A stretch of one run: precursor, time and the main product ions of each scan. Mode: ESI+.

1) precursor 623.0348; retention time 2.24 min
Top	540.0027, 558.0283, 623.0308
High	116.0711, 146.0585, 159.0769, 201.1275, 204.9687, 215.1384, 216.0959, 231.9100, 277.1022, 311.9435, 312.9274, 327.1339, 344.0189, 349.2672, 350.0850, 351.0081, 351.9510, 352.1748, 393.9638, 405.1067, 413.2686, 415.9859, 430.0298, 450.0408, 472.7216, 477.9883, 481.8854, 493.0997, 493.1835, 541.8765, 558.0625, 604.0217, 620.2724

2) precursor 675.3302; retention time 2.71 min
Top	675.3304
High	241.1311, 244.1324, 546.2880
Mid	129.1097, 130.0942, 147.0739, 173.1264, 195.1171, 215.1370, 217.1225, 228.1289, 233.1252, 243.1354, 245.1161, 249.0597, 253.1295, 254.1648, 296.1175, 308.7282, 327.1658, 332.1525, 340.1395, 363.2239, 391.0972, 466.2255, 468.2451, 469.2307, 473.2440, 490.1281, 509.9444, 528.3026, 637.0887, 658.3011, 659.3106, 670.2599

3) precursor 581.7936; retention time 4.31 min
Top	581.7922
High	482.7223, 515.2319, 532.2565, 532.7614
Mid	93.0444, 98.0988, 104.9482, 171.1476, 186.1242, 199.1105, 204.1293, 209.1098, 228.1285, 235.9103, 301.1463, 309.6890, 326.2078, 337.2304, 342.1874, 383.2616, 414.7205, 438.8956, 459.2508, 464.2104, 467.9217, 468.2471, 481.2164, 483.4867, 501.3073, 509.7484, 523.2441, 525.2548, 533.7714, 573.3099, 580.2654

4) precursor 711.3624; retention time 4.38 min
Top	230.1154, 428.2139
High	97.0327, 213.1330, 215.1371, 221.0978, 229.1538, 243.1065, 244.1309, 245.1173, 296.1602, 323.1710, 326.2061, 331.1643, 354.2477, 391.2202, 419.2233, 425.2644, 429.2152, 430.2256, 434.7414, 464.1758, 464.2572, 517.5908, 526.2724, 567.9623, 576.2686, 582.2954, 584.3142, 585.2736, 599.3140, 601.3125, 656.3412, 698.3907, 699.3839, 708.3602

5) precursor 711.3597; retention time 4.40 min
Top	229.1530, 428.2104
High	110.0721, 186.1233, 226.1174, 230.1125, 244.0961, 245.1075, 268.1313, 314.1375, 323.1677, 331.1631, 341.1691, 365.2101, 376.2038, 391.2276, 406.2187, 429.2130, 443.2253, 475.2753, 496.3528, 527.2731, 537.1514, 550.7638, 550.7997, 575.2776, 576.2838, 594.3295, 599.3091, 612.3696, 615.3297, 698.3792
Mid	120.0864, 244.1286, 453.2420, 705.4122

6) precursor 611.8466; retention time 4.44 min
Top	245.1133, 287.1469, 344.1785
High	70.0636, 171.1468, 199.1420, 225.1559, 229.1074, 229.1537, 230.1170, 244.1293, 245.1459, 247.1268, 254.1868, 259.1507, 288.1498, 298.2089, 326.1729, 360.1877, 395.2730, 456.2606, 474.7629, 490.2335, 583.3232, 584.3217
Mid	101.0686, 227.1015, 258.1481, 296.1811, 367.1708, 390.2129, 391.7066, 393.2188, 468.7267, 513.7310, 523.3412

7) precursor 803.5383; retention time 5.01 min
Top	413.2662
High	115.0387, 184.0966, 301.1433, 385.2458, 413.3580, 414.2655, 704.1358
Mid	142.9444, 154.1559, 189.0203, 219.0512, 229.1539, 230.1089, 244.1336, 264.1426, 268.1446, 269.0340, 342.1847, 350.9889, 351.0299, 353.2047, 379.0007, 390.2053, 397.9518, 413.4025, 414.3448, 429.2874, 466.9597, 527.2782, 565.1517, 702.3223, 709.0872, 725.4692, 731.0324, 744.9274

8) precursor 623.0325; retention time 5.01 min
Top	146.1136, 149.9447, 164.9212, 169.0260, 184.9834, 194.0995, 200.1248, 220.1324, 223.1066, 233.1191, 234.1462, 243.0260, 263.1431, 265.1581, 269.9510, 270.8794, 283.0201, 285.1310, 311.1921, 312.0168, 315.1287, 352.2489, 353.1038, 357.0145, 386.0031, 394.0197, 413.2934, 415.9609, 428.9951, 448.0476, 477.9839, 526.2698, 539.2319, 540.0076, 548.5738, 623.0311

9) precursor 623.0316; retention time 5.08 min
Top	142.1164, 160.0083, 183.9548, 222.9879, 265.1223, 356.1212, 413.2716, 413.9849, 475.2312, 478.0021, 488.0999, 623.0321
High	50.9279, 124.9914, 133.0861, 150.0665, 193.0842, 209.0901, 213.0178, 233.0847, 235.9292, 239.2169, 245.9352, 262.0951, 271.0300, 280.1913, 313.1240, 334.6587, 390.1818, 393.9567, 395.0702, 413.2167, 446.2108, 540.0104, 541.0108, 584.1992

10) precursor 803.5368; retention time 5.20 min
Top	413.2653
High	275.1364, 408.1126, 414.2701, 459.9073
Mid	86.0831, 105.0340, 148.0592, 209.0987, 245.1131, 250.1149, 275.1133, 282.0011, 301.1385, 324.0773, 325.7722, 333.1548, 344.1808, 353.1599, 356.0836, 361.1356, 381.1831, 401.0671, 413.3501, 415.2761, 418.9464, 459.2424, 500.8900, 540.8674, 554.0023, 609.3683, 610.3600, 626.9536, 632.0060, 681.3814, 800.0382

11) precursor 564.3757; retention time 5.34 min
Top	89.0594, 564.3789
High	99.0780, 173.0736, 181.0947, 184.7807, 205.0936, 224.1500, 245.1068, 250.1777, 251.1818, 258.1064, 277.9529, 281.2870, 287.8665, 294.1503, 335.3244, 339.0697, 339.2138, 345.0922, 389.0320, 392.8683, 420.2330, 425.0022, 436.1519, 436.9831, 447.9802, 454.0596, 462.3018, 468.1719, 470.1267, 483.7363, 507.3126, 547.3359, 554.8868, 562.8572

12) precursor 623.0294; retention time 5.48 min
Top	133.0698, 393.9669, 413.2591, 415.2596, 558.0192, 623.0276
High	126.0916, 176.0788, 190.9684, 204.9768, 220.0880, 232.9339, 235.0748, 276.9296, 283.1838, 285.2047, 291.9280, 296.8875, 304.2733, 309.9413, 343.1486, 359.1585, 360.2821, 390.8336, 410.9968, 415.3163, 455.7851, 455.9931, 457.9870, 469.2993, 476.9919, 477.9730, 482.2816, 505.7912, 540.0068, 583.2238

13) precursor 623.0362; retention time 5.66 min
Top	413.2657, 621.4156, 623.0342
High	133.0871, 230.2445, 234.1187, 245.0662, 282.0710, 298.9875, 370.8828, 387.2459, 387.8721, 401.0867, 401.9910, 410.9969, 411.0371, 414.2854, 416.9791, 429.0526, 439.6795, 463.1698, 475.1399, 476.9833, 493.7788, 504.0179, 529.0232, 530.2310, 532.0728, 538.5026, 540.2524, 558.7990, 574.1521, 588.1985, 606.2215, 619.3506, 620.7714

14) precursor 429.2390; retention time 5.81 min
Top	133.0644
High	272.9821
Mid	86.0959, 109.0713, 111.0400, 123.0751, 131.0025, 134.0785, 144.9770, 149.0113, 150.8539, 156.0895, 177.0879, 191.0646, 195.1142, 200.9017, 202.1069, 209.1244, 244.2640, 256.1588, 256.9453, 258.9920, 274.1478, 287.0204, 293.1317, 297.1273, 303.0193, 324.2245, 329.0922, 331.2125, 332.0523, 334.9312, 336.8768, 377.2149, 388.1657, 424.8914

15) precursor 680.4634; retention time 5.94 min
Top	680.4562
High	98.0950, 101.0606, 135.0032, 140.0808, 164.9314, 181.0355, 217.0287, 245.1192, 285.0671, 287.1754, 293.2100, 304.1867, 314.0285, 319.0472, 323.2260, 331.2162, 345.2805, 350.1327, 353.2531, 390.9909, 399.1939, 410.1429, 424.1664, 436.4508, 441.1814, 441.3025, 447.0801, 450.8754, 453.4074, 462.9560, 553.0385, 595.3314, 598.0751, 664.3797, 677.4222

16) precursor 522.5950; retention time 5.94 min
Top	522.5931
High	520.5074
Mid	134.0210, 135.0032, 140.0385, 165.0667, 186.9895, 202.0473, 210.0569, 228.1198, 230.2415, 233.9393, 245.0445, 245.1378, 246.9155, 258.9472, 269.1089, 271.8028, 286.9262, 298.3520, 301.1364, 303.0332, 306.2218, 311.1044, 316.9734, 349.1663, 352.1107, 406.8282, 408.2047, 409.0606, 410.8558, 428.9455, 437.1779, 450.1328, 453.1534, 491.9252

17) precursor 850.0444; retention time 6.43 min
Top	807.9993
Mid	115.0345, 118.9672, 142.9565, 164.9314, 182.9854, 184.1354, 186.2401, 299.0667, 299.2558, 330.1354, 370.9633, 413.2610, 430.8499, 436.2225, 479.2525, 482.4609, 483.3433, 485.9955, 489.2439, 577.2527, 599.1404, 608.1469, 630.3577, 707.1564, 714.9806, 736.9022, 784.8282, 787.8773, 802.4182, 807.0707, 808.0763, 808.1158, 808.2458, 808.6698, 823.8226

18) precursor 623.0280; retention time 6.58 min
Top	170.1650, 226.2172, 249.1379, 301.1949, 307.0676, 350.0247, 437.7058, 585.2177, 621.0833, 621.1995, 623.0274
High	212.0119, 219.1217, 283.1336, 291.1880, 327.0326, 335.2404, 348.9842, 354.0942, 361.1968, 361.7631, 366.1886, 373.1641, 405.0017, 418.1448, 425.1290, 451.4706, 452.0753, 456.5366, 517.9932, 540.1460, 607.2888, 615.4039, 620.3799, 620.5236, 621.0338

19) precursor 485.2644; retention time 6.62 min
Top	445.2313
High	461.1897
Mid	120.9653, 180.0900, 195.0038, 324.8113, 325.2709, 357.1385, 365.2696, 371.0936, 383.1573, 401.1746, 413.2934, 419.1852, 424.2240, 427.0087, 427.2229, 446.2348, 462.2047
Low	101.0608, 118.0864, 139.9891, 164.0122, 229.2219, 250.1369, 273.1483, 275.1463, 279.1640, 286.0011, 292.9685, 294.1027, 318.0823, 326.2726, 331.2018, 400.0923, 444.1974

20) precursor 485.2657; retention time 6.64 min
Top	445.2313
High	325.2721, 427.2167, 461.1930
Mid	66.9930, 120.9639, 131.0005, 164.0097, 176.9928, 222.1278, 246.1444, 246.9778, 304.0898, 327.1659, 353.2421, 360.4107, 361.2603, 365.2655, 383.1534, 384.9260, 401.1708, 409.1856, 419.1855, 420.2128, 428.2873, 429.9757, 437.1989, 443.1882, 445.3419, 446.2300, 446.4230, 449.4458, 451.1628, 482.2567, 483.3173, 483.5402

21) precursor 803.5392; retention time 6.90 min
Top	413.2654
High	217.1781, 414.2621, 415.1990, 486.3373
Mid	190.0164, 196.1875, 219.2072, 272.8001, 339.2857, 340.9281, 344.9002, 347.1263, 358.8535, 360.9051, 384.1617, 399.4442, 401.2182, 415.2760, 419.9885, 442.2971, 458.0081, 501.9582, 523.9010, 528.7673, 537.1381, 541.1678, 545.0687, 550.6523, 611.7308, 673.9241, 693.0649, 713.0045, 713.4771, 713.9019, 767.0527

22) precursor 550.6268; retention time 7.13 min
Top	550.6273
High	267.1105, 379.1250, 379.7213
Mid	103.0509, 133.9728, 153.1432, 209.0844, 209.1879, 221.1482, 227.0943, 237.1001, 238.2432, 255.1547, 258.1643, 262.0211, 278.1851, 279.1541, 282.9199, 292.0676, 294.9386, 306.8590, 327.0473, 357.0484, 357.2325, 364.1225, 413.2624, 415.1830, 416.2733, 421.1139, 441.1317, 465.1746, 480.2847, 489.2089, 490.2163, 548.4297

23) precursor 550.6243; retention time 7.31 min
Top	550.6238
Mid	121.1015, 129.0509, 138.1347, 161.0786, 162.0714, 164.9288, 176.0656, 184.9752, 199.0238, 234.0396, 238.1172, 239.0845, 239.2751, 243.0630, 270.1404, 298.1562, 298.3467, 306.1382, 325.3021, 330.2508, 351.3091, 356.8189, 380.1898, 384.1265, 389.9263, 403.0797, 417.0967, 429.1307, 432.2455, 451.2257, 453.0687, 467.1914, 471.2435, 528.0130, 548.3500

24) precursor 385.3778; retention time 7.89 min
Top	324.3265
High	325.3291
Mid	83.0484, 121.1015, 123.1137, 135.1186, 173.1341, 176.1025, 191.0453, 213.2381, 249.2540, 278.0156, 279.2833, 282.2712, 283.1235, 283.1971, 295.2080, 297.2803, 318.8198, 323.7335, 324.8432, 333.1798, 336.8730, 342.2358, 343.8522, 348.2974, 351.2195, 382.3946, 382.4373, 383.3437
Low	323.2222

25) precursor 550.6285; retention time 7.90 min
Top	550.6271
High	147.0786
Mid	84.9597, 108.0894, 123.0806, 134.9985, 135.1140, 136.0492, 161.9881, 168.0014, 171.0036, 175.1330, 177.1143, 186.9242, 187.1417, 197.1101, 207.1569, 236.1976, 241.1977, 242.9545, 259.1391, 260.9342, 264.1230, 283.1670, 304.9810, 313.1764, 313.2045, 343.2000, 376.2470, 394.9037, 404.1340, 416.2444, 427.1315, 488.2966, 513.2488, 548.3162

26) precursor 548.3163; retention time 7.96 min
Top	105.0706, 109.0942, 137.1017, 139.1366, 151.1203, 154.9987, 157.0822, 164.9161, 167.9913, 193.0179, 195.1004, 202.1068, 203.1906, 204.1382, 204.1779, 207.1457, 234.0732, 234.1449, 235.1450, 240.2387, 252.1595, 278.9016, 289.1159, 293.1012, 298.0909, 298.9980, 307.2491, 335.2808, 339.2016, 377.1765, 386.2063, 430.3137, 436.1852, 488.3040, 497.3237, 545.9882

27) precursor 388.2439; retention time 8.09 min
Top	149.0243
High	325.3301
Mid	71.0571, 81.0676, 91.0534, 111.0588, 121.0687, 123.0796, 134.0969, 138.1347, 139.0756, 148.0349, 148.8099, 149.0501, 150.9247, 153.0938, 167.0392, 169.0818, 176.1078, 177.0456, 194.1213, 205.1533, 205.1960, 238.9554, 247.1713, 262.1496, 262.1753, 268.2681, 324.3258, 328.0291, 331.2378, 339.3698, 345.2323, 386.1747, 386.3954, 388.2485

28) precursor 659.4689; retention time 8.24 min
Top	495.2660, 551.3260, 659.4757
High	439.2038, 521.4422, 546.3929, 607.3896
Mid	80.9513, 88.0455, 95.0883, 149.0574, 199.1333, 235.0901, 239.2321, 256.1335, 258.2280, 271.1150, 279.1838, 282.1979, 306.2149, 307.2628, 314.2082, 331.2704, 358.2700, 383.1433, 433.2919, 439.2314, 445.2914, 447.2820, 449.5341, 496.2823, 496.4302, 528.4016, 538.0507, 547.3893, 576.3502

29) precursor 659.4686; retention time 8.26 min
Top	495.2627, 659.4690
High	413.2692, 551.3260, 607.3847
Mid	123.1182, 134.0141, 137.0644, 238.8571, 239.1245, 265.1677, 266.1916, 284.2185, 311.2201, 333.2706, 364.1867, 371.3040, 380.0542, 383.1420, 393.1913, 409.9013, 413.3457, 422.1749, 439.2048, 447.3575, 476.4320, 495.1447, 496.2588, 500.3971, 509.2351, 546.3981, 601.3806, 607.5045, 608.3930, 617.4128, 627.2866

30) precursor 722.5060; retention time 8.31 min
Top	685.4360
High	664.4591
Mid	112.0773, 159.1193, 211.0320, 214.8437, 233.1161, 248.1100, 265.2552, 288.1500, 307.9254, 353.2633, 355.2251, 378.2005, 395.0938, 410.0103, 435.2142, 443.1505, 471.3561, 474.9278, 495.3263, 496.2603, 499.7783, 551.3290, 551.5204, 607.3947, 608.4029, 609.3829, 618.0999, 663.4437, 665.4565, 674.3113, 684.9405, 686.4351, 686.5334, 720.4503

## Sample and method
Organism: Escherichia coli
MS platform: maXis
Preparation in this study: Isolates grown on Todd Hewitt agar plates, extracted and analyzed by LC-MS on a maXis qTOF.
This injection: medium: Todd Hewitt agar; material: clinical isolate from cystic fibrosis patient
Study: CF Strains Todd Hewitt Agar
